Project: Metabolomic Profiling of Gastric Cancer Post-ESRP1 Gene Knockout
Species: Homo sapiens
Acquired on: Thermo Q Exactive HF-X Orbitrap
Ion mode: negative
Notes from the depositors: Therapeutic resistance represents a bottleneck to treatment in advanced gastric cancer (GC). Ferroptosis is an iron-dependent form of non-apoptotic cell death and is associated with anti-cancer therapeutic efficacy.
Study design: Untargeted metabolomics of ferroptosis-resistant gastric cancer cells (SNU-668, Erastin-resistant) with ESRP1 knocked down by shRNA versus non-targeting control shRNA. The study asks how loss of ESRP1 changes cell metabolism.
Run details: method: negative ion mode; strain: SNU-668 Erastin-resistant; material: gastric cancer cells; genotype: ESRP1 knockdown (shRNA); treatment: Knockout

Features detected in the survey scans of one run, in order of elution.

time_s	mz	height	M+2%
445	487.8224	1.1e6	-
445	314.8540	8.6e5	-
445	329.8584	7.8e5	-
445	548.7865	6.7e5	-
445	94.9560	5.2e5	-
446	471.8333	3.5e6	-
446	475.8278	3.4e6	-
446	466.7954	3.3e6	-
446	577.7817	3.1e6	-
446	574.7836	2.1e6	-
446	585.8137	2.1e6	-
446	137.9441	2.0e6	-
446	476.8248	2.0e6	-
446	135.0059	1.8e6	-
446	385.8688	1.5e6	-
446	682.7315	1.2e6	-
446	139.9413	1.0e6	-
446	672.7962	9.7e5	-
446	700.7905	9.1e5	-
446	339.8872	7.9e5	-
446	104.9588	3.7e6	-
446	596.8394	3.7e6	51
446	306.9391	3.5e6	32
446	283.9145	3.4e6	-
446	114.9876	3.4e6	-
446	173.0298	3.4e6	-
446	584.8127	3.3e6	-
446	122.9510	3.3e6	-
446	452.8667	2.4e6	-
446	594.8411	2.3e6	-
446	393.9001	2.3e6	74
446	463.8959	2.0e6	-
446	595.8422	1.9e6	-
446	455.8650	1.8e6	-
446	164.9981	1.8e6	-
446	578.8735	1.7e6	-
446	606.8686	1.7e6	-
446	145.0347	1.6e6	-
446	568.8438	1.6e6	-
446	372.8731	1.6e6	-
